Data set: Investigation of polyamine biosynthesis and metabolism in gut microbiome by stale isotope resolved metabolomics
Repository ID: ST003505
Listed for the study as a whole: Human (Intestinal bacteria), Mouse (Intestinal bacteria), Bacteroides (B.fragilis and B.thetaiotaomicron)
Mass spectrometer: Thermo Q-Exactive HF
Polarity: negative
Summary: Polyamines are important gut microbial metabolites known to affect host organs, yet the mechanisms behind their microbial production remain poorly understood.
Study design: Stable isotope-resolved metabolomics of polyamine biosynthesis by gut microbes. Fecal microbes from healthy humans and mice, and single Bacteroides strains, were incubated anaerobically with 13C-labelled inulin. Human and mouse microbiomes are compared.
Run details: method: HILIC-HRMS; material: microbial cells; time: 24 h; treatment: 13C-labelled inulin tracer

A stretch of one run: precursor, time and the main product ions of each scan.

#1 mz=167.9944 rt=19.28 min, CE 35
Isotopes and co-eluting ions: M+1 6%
68.994[1000] | 69.997[30]

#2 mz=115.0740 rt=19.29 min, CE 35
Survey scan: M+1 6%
115.074[1000] | 83.012[220] | 71.012[173] | 71.048[10] | 59.012[9] | 69.997[7] | 97.027[6] | 88.964[6]

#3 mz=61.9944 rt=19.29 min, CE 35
60.991[1000] | 61.986[484]

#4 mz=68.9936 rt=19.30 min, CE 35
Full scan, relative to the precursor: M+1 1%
68.994[1000] | 68.012[7]

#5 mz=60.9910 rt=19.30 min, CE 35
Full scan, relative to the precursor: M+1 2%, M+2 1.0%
60.991[1000]

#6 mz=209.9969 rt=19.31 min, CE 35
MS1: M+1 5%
68.994[1000] | 166.052[930] | 121.028[812] | 166.991[683] | 104.993[522] | 142.990[258] | 135.954[192] | 170.986[173] | 86.059[155] | 78.957[155] | 56.020[93]

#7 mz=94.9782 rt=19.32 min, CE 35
94.978[1000] | 76.968[444] | 77.967[18]

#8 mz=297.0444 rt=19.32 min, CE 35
297.045[1000] | 149.007[923] | 264.982[532] | 281.013[239] | 265.982[99] | 282.992[80] | 150.007[71] | 282.015[51] | 223.026[48] | 92.999[38] | 74.988[32]

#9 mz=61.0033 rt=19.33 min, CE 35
60.991[1000]

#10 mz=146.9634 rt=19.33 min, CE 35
61.986[1000]

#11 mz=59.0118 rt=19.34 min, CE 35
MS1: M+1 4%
59.012[1000] | 57.974[6]

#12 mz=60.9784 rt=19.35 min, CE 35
60.991[1000]
